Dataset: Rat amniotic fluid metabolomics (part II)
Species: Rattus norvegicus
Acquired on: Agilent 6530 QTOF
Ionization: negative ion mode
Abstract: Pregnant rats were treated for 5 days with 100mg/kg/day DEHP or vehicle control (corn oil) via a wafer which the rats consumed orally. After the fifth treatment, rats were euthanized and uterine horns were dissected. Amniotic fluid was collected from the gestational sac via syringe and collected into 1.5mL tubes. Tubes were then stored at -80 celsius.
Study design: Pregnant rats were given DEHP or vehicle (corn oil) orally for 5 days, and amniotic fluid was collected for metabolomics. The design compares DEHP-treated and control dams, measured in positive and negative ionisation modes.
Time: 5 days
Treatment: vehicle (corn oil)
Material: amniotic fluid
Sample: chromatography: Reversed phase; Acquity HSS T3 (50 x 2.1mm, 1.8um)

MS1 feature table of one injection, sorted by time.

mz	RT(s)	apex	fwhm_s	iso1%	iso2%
956.980	1368	1.0e3	14	-	-
473.155	1368	9.8e2	6	-	-
699.351	1369	1.1e3	4	-	-
823.635	1370	4.5e3	3	56	45
409.167	1370	3.7e3	4	-	-
610.392	1370	3.5e3	3	-	-
315.190	1370	3.2e3	5	21	-
670.432	1370	3.0e3	3	-	-
614.402	1370	2.7e3	4	-	-
611.395	1370	2.5e3	2	-	-
941.635	1370	2.4e3	3	-	-
370.183	1370	2.3e3	3	-	-
418.160	1370	2.3e3	4	32	-
470.113	1370	2.0e3	2	-	-
372.148	1370	2.0e3	3	-	-
381.108	1370	1.9e3	3	-	-
450.167	1370	1.7e3	5	-	-
585.396	1370	1.7e3	3	-	-
591.415	1370	1.6e3	3	-	-
351.225	1370	1.5e3	3	-	-
606.371	1370	1.3e3	4	-	-
931.609	1370	1.2e3	3	60	-
891.620	1370	1.1e3	2	-	-
848.658	1370	9.9e2	4	76	-
603.371	1370	4.3e3	5	40	69
291.210	1370	3.6e3	3	-	-
669.430	1370	3.6e3	3	-	-
511.473	1370	3.5e3	4	41	-
115.921	1370	3.4e3	5	-	-
684.444	1370	3.2e3	3	55	31
377.142	1370	3.0e3	3	-	-
811.678	1370	3.0e3	3	42	-
653.391	1370	2.3e3	4	40	38
412.127	1370	2.2e3	2	-	-
722.436	1370	2.1e3	3	-	-
383.165	1370	2.0e3	4	-	-
390.129	1370	2.0e3	3	-	-
726.391	1370	2.0e3	5	-	-
879.668	1370	1.9e3	3	65	-
942.651	1370	1.8e3	3	-	-
727.391	1370	1.7e3	3	-	-
668.413	1370	1.7e3	2	-	-
256.379	1370	1.7e3	4	-	-
652.399	1370	1.6e3	4	-	-
414.124	1370	1.5e3	2	-	-
464.183	1370	1.5e3	11	-	-
737.420	1370	1.5e3	4	-	-
728.393	1370	1.5e3	2	-	-
607.466	1370	1.5e3	3	-	-
732.414	1370	1.4e3	4	-	-
935.619	1370	1.3e3	3	-	-
278.155	1370	1.2e3	3	-	-
188.902	1370	1.2e3	15	-	-
659.402	1370	1.1e3	3	-	-
721.376	1370	1.1e3	4	-	-
179.056	1370	1.1e3	36	-	-
607.366	1370	1.1e3	4	-	-
451.167	1370	1.0e3	5	-	-
749.367	1370	9.6e2	3	-	-
424.150	1370	9.6e2	2	-	-
284.877	1370	9.5e2	15	-	-
452.161	1370	9.1e2	3	-	-
397.236	1371	4.7e3	3	-	-
385.103	1371	3.7e3	6	22	47
242.177	1371	3.7e3	3	-	-
429.186	1371	3.5e3	5	-	-
731.400	1371	2.9e3	5	-	-
387.204	1371	1.9e3	4	-	-
467.371	1371	1.6e3	6	37	-
725.392	1371	1.5e3	3	-	-
681.388	1371	1.5e3	4	-	-
448.158	1371	1.3e3	5	-	-
947.656	1371	1.3e3	3	-	-
373.241	1371	1.2e3	4	-	-
514.144	1371	1.1e3	3	-	-
383.106	1371	4.3e3	6	-	-
459.199	1371	3.1e3	7	39	-
615.396	1371	3.0e3	5	45	28
397.130	1371	1.6e3	6	-	-
479.081	1371	1.0e3	4	-	-
461.124	1371	9.2e2	5	-	-
471.147	1372	2.7e3	4	-	-
314.195	1372	2.2e3	4	-	-
442.166	1372	2.0e3	5	-	-
443.156	1372	2.0e3	6	31	-
589.156	1372	1.8e3	6	-	-
303.237	1372	1.3e3	5	-	-
477.171	1372	1.1e3	4	-	-
793.371	1372	1.1e3	5	-	-
527.182	1372	1.1e3	4	52	-
511.135	1372	1.1e3	8	-	-
522.180	1372	1.0e3	5	-	-
481.080	1372	9.9e2	4	-	-
861.360	1372	9.3e2	7	-	-
521.166	1372	3.6e3	7	-	-
515.148	1372	2.0e3	6	-	-
583.136	1372	1.6e3	4	-	-
473.150	1372	1.5e3	4	-	-
517.160	1372	1.0e3	6	-	-
463.289	1372	9.8e2	5	-	-
373.235	1373	3.1e3	3	-	-
651.537	1373	2.0e3	2	-	-
394.294	1373	1.4e3	3	-	-
163.902	1373	1.3e3	7	-	-
363.206	1373	1.2e3	3	-	-
651.124	1373	1.2e3	3	-	-
341.224	1373	1.2e3	3	-	-
625.120	1373	9.3e2	4	-	-
504.173	1373	1.6e3	5	-	-
885.550	1373	1.5e3	8	-	-
503.184	1373	1.1e3	6	-	-
518.149	1374	1.2e3	3	-	-
447.348	1374	1.2e3	12	-	-
826.460	1374	1.1e3	5	-	-
267.232	1374	2.5e3	3	-	-
468.183	1374	1.7e3	3	-	-
559.470	1374	1.7e3	3	-	-
664.436	1374	1.7e3	3	-	-
412.200	1374	1.6e3	4	-	-
621.435	1374	1.4e3	3	45	-
629.386	1374	1.3e3	4	-	-
446.200	1374	1.1e3	5	-	-
317.225	1375	4.8e3	3	-	-
417.222	1375	4.8e3	4	25	-
585.484	1375	4.6e3	2	36	-
665.429	1375	4.6e3	3	47	40
350.238	1375	4.4e3	4	-	-
690.451	1375	4.1e3	2	-	-
400.149	1375	4.0e3	3	-	-
410.176	1375	3.9e3	3	-	-
382.177	1375	3.8e3	3	-	-
647.452	1375	3.1e3	2	-	-
547.181	1375	2.8e3	3	-	-
485.212	1375	2.3e3	2	-	-
655.401	1375	2.3e3	3	-	-
435.181	1375	2.2e3	2	-	-
646.422	1375	2.0e3	2	-	-
282.401	1375	1.9e3	3	-	-
715.441	1375	1.9e3	4	47	-
319.223	1375	1.8e3	3	-	-
615.166	1375	1.6e3	3	-	-
541.160	1375	1.3e3	3	47	-
444.177	1375	1.3e3	3	-	-
423.249	1375	1.3e3	3	-	-
689.430	1375	1.2e3	5	-	-
783.430	1375	1.1e3	3	-	-
641.413	1375	1.0e3	4	-	-
722.464	1375	9.4e2	2	-	-
475.192	1375	9.2e2	6	-	-
411.122	1375	2.9e3	3	-	-
423.150	1375	1.7e3	4	-	-
609.150	1375	1.4e3	3	-	-
413.121	1375	1.2e3	4	-	-
677.139	1375	1.1e3	4	-	-
497.166	1375	1.0e3	4	-	-
385.257	1376	1.5e3	8	-	-
403.304	1376	1.2e3	3	-	-
395.268	1376	1.1e3	4	-	-
677.553	1377	4.1e3	3	52	-
471.161	1377	3.1e3	4	37	52
461.219	1377	2.8e3	3	-	-
469.169	1377	2.5e3	6	35	-
616.540	1377	2.2e3	3	33	-
596.395	1377	1.3e3	3	-	-
405.219	1377	9.2e2	5	-	-
337.235	1377	3.2e3	6	20	-
315.253	1377	1.9e3	6	-	-
442.201	1377	1.7e3	5	-	-
481.190	1377	1.7e3	6	-	-
446.209	1377	1.3e3	7	-	-
385.251	1377	1.3e3	6	-	-
506.138	1377	1.3e3	6	-	-
474.201	1377	1.2e3	3	-	-
665.167	1377	9.2e2	2	-	-
885.553	1378	1.7e3	5	-	-
460.212	1378	9.2e2	10	-	-
477.302	1378	3.5e3	3	38	-
371.234	1378	2.5e3	16	34	-
512.201	1378	2.0e3	12	37	51
464.183	1378	1.0e3	6	-	-
863.563	1378	9.1e2	20	-	-
516.155	1379	3.2e3	8	33	-
445.206	1379	2.4e3	14	-	-
513.278	1379	2.3e3	4	48	36
818.435	1379	1.5e3	8	-	-
115.953	1379	1.0e3	17	-	-
826.473	1379	1.1e3	6	-	-
417.180	1380	2.2e3	5	-	-
419.172	1380	1.2e3	3	-	-
398.174	1380	9.7e2	6	-	-
473.365	1380	9.6e2	10	-	-
115.955	1380	9.4e2	4	-	-
407.154	1380	2.0e3	4	23	-
399.206	1380	1.9e3	3	-	-
313.176	1380	1.6e3	10	-	-
473.153	1380	1.1e3	6	-	-
381.433	1380	1.0e3	5	-	-
379.156	1381	1.4e3	22	34	-
159.946	1381	1.1e3	4	-	-
502.175	1381	2.5e3	18	40	-
518.153	1381	2.2e3	8	-	-
816.438	1381	1.8e3	8	54	-
508.123	1381	1.6e3	6	41	-
425.363	1381	1.2e3	4	-	-
506.131	1382	1.8e3	6	-	-
218.957	1382	9.8e2	32	-	-
119.908	1383	3.4e3	13	-	-
138.895	1383	2.0e3	13	-	-
414.887	1383	1.1e3	15	-	-
102.953	1383	2.6e3	8	-	-
173.926	1383	2.5e3	15	-	-
956.975	1383	1.2e3	18	-	-
165.895	1383	1.1e3	13	-	-
101.024	1384	2.6e3	90	-	-
205.840	1384	1.7e3	10	-	-
231.929	1384	9.1e2	15	-	-
425.266	1385	2.2e3	3	-	-
201.888	1385	1.7e3	10	-	-
295.263	1385	1.6e3	4	-	-
301.239	1385	1.1e3	13	-	-
207.836	1385	1.9e3	8	-	-
310.930	1386	2.2e3	19	-	-
130.877	1386	1.5e3	14	-	-
440.888	1386	1.4e3	13	-	-
232.915	1386	1.3e3	18	-	-
104.953	1386	1.1e3	13	-	-
508.875	1386	1.3e3	13	-	-
612.831	1387	9.0e2	9	-	-
378.918	1387	2.1e3	13	-	-
194.924	1387	1.1e3	15	-	-
102.933	1388	3.3e3	10	-	-
372.901	1388	1.6e3	14	-	-
227.201	1388	2.0e3	15	-	-
138.897	1388	1.5e3	3	-	-
459.221	1388	1.1e3	5	-	-
316.946	1388	9.9e2	14	-	-
911.563	1389	9.8e2	3	-	-
313.171	1389	1.5e3	17	-	-
549.198	1390	3.2e3	5	-	-
617.181	1390	1.6e3	3	-	-
913.585	1390	1.1e3	4	-	-
591.182	1390	9.7e2	5	-	-
437.199	1390	2.6e3	4	40	-
471.190	1390	2.2e3	4	-	-
709.457	1390	2.1e3	4	45	37
381.194	1390	1.6e3	3	-	-
381.252	1390	1.5e3	3	33	-
542.166	1390	1.4e3	4	-	-
477.198	1390	1.3e3	4	-	-
435.198	1390	9.1e2	5	-	-
428.188	1391	3.8e3	4	41	-
446.191	1391	3.3e3	5	33	47
321.238	1391	3.0e3	3	23	-
787.464	1391	2.9e3	4	-	-
957.742	1391	2.7e3	3	67	-
889.755	1391	2.7e3	2	57	-
907.727	1391	2.6e3	3	61	58
487.227	1391	2.5e3	5	-	-
440.156	1391	2.4e3	3	35	62
666.454	1391	2.3e3	3	59	-
409.138	1391	2.3e3	3	-	-
499.175	1391	2.0e3	5	31	-
725.491	1391	1.8e3	3	45	-
418.159	1391	1.8e3	3	-	-
498.142	1391	1.7e3	3	-	-
399.194	1391	1.7e3	3	-	-
398.217	1391	1.6e3	3	-	-
781.447	1391	1.5e3	4	53	41
855.454	1391	1.5e3	4	-	-
663.428	1391	1.4e3	3	-	-
895.770	1391	1.3e3	2	-	-
647.475	1391	1.2e3	3	58	-
737.448	1391	1.2e3	3	51	50
400.179	1391	1.2e3	3	-	-
641.456	1391	1.2e3	3	-	-
932.751	1391	1.2e3	4	-	-
539.173	1391	1.1e3	5	-	-
420.161	1391	1.0e3	4	-	-
777.443	1391	9.5e2	3	-	-
409.207	1391	3.5e3	4	-	-
415.132	1391	2.5e3	4	-	-
567.536	1391	1.9e3	4	37	-
708.462	1391	1.5e3	3	-	-
507.115	1391	1.5e3	4	33	81
849.434	1391	1.3e3	3	-	-
567.160	1391	1.1e3	5	-	-
539.166	1391	1.0e3	3	-	-
917.421	1391	9.6e2	4	-	-
543.179	1392	2.5e3	4	-	-
470.199	1392	2.2e3	5	-	-
393.271	1392	2.1e3	4	31	-
517.147	1392	1.8e3	4	53	56
611.167	1392	1.7e3	5	31	-
550.199	1392	1.1e3	5	-	-
653.155	1392	9.8e2	4	119	-
585.168	1392	9.6e2	5	-	-
617.190	1392	2.1e3	3	34	-
679.154	1393	1.3e3	5	-	-
747.143	1393	9.2e2	4	42	-
605.232	1393	1.5e3	5	46	-
231.929	1393	1.0e3	13	-	-
599.285	1393	9.2e2	3	-	-
643.275	1394	4.2e3	4	-	-
581.240	1394	4.1e3	4	38	-
583.255	1394	4.0e3	4	43	-
297.126	1394	2.5e3	3	-	-
615.198	1394	1.5e3	4	45	-
665.241	1394	1.0e3	4	-	-
395.271	1395	1.5e3	3	-	-
427.281	1395	1.4e3	2	-	-
369.241	1395	1.1e3	26	-	-
191.860	1395	1.1e3	3	-	-
379.269	1397	1.9e3	40	-	-
378.920	1397	1.6e3	6	-	-
203.887	1398	1.5e3	11	-	-
231.932	1398	1.3e3	10	-	-
165.897	1398	1.2e3	13	-	-
191.862	1398	1.2e3	4	-	-
446.903	1398	1.0e3	16	-	-
297.279	1399	1.8e3	4	-	-
232.915	1399	1.2e3	11	-	-
372.901	1401	1.9e3	49	-	-
233.859	1401	1.0e3	4	-	-
191.860	1401	9.4e2	9	-	-
530.170	1401	9.0e2	15	-	-
138.894	1402	2.0e3	15	-	-
368.890	1402	9.8e2	48	-	-
163.898	1402	3.6e3	64	-	-
310.930	1402	2.4e3	98	-	-
335.295	1402	1.8e3	3	-	-
207.923	1402	1.1e3	31	-	-
194.922	1402	9.7e2	4	-	-
102.933	1403	2.8e3	4	-	-
385.311	1403	2.6e3	3	28	-
260.909	1404	1.0e3	21	-	-
180.972	1405	1.3e3	42	-	-
459.221	1405	1.0e3	19	-	-
175.959	1405	9.3e2	33	-	-
587.409	1406	1.2e3	3	-	-
184.900	1406	1.2e3	14	-	-
218.959	1406	9.4e2	5	-	-
284.877	1407	1.0e3	19	-	-
544.846	1407	1.0e3	25	-	-
368.887	1407	9.1e2	5	-	-
570.845	1407	1.0e3	18	-	-
138.896	1408	1.7e3	6	-	-
174.870	1408	1.1e3	16	-	-
508.875	1408	1.5e3	47	-	-
352.920	1409	1.1e3	24	-	-
361.312	1410	2.0e3	3	-	-
278.900	1410	9.0e2	3	-	-
165.894	1411	1.2e3	23	-	-
162.932	1411	1.2e3	40	-	-
761.545	1411	3.8e3	4	47	17
149.919	1411	1.6e3	41	-	-
751.516	1412	1.0e3	3	-	-
148.937	1412	1.3e3	7	-	-
102.945	1413	3.1e3	22	-	-
191.862	1413	1.3e3	12	-	-
550.862	1413	9.5e2	32	-	-
482.878	1414	9.6e2	6	-	-
378.918	1416	2.0e3	65	-	-
148.931	1416	1.4e3	7	-	-
232.918	1416	1.1e3	10	-	-
709.503	1416	1.3e3	4	-	-
169.834	1417	9.8e2	20	-	-
482.875	1417	1.1e3	4	-	-
175.960	1418	1.1e3	8	-	-
792.538	1418	1.0e3	6	46	-
238.932	1418	9.0e2	16	-	-
752.546	1419	1.0e3	3	-	-
762.569	1419	1.0e3	3	41	-
570.845	1419	9.2e2	28	-	-
102.933	1420	3.3e3	4	-	-
102.954	1420	3.0e3	4	-	-
722.497	1420	2.5e3	4	44	-
337.310	1420	2.1e3	4	-	-
482.879	1420	1.0e3	6	-	-
886.555	1420	1.4e3	50	-	-
184.897	1421	1.1e3	16	-	-
906.616	1422	2.0e3	3	44	-
896.586	1422	1.4e3	4	53	-
446.905	1422	1.1e3	30	-	-
943.498	1422	9.1e2	6	50	-
735.521	1423	3.1e3	4	52	48
813.537	1423	2.6e3	4	46	-
875.508	1423	1.3e3	4	54	-
207.923	1423	1.3e3	8	-	-
881.522	1423	1.1e3	4	-	-
842.555	1423	9.7e2	3	54	-
184.901	1424	1.2e3	16	-	-
148.930	1424	1.2e3	4	-	-
193.857	1425	1.2e3	30	-	-
127.872	1426	9.2e2	26	-	-
748.513	1426	2.2e3	5	46	-
544.847	1427	1.0e3	20	-	-
125.873	1427	1.0e3	6	-	-
191.863	1428	1.2e3	10	-	-
174.870	1428	1.1e3	17	-	-
576.859	1428	9.9e2	21	-	-
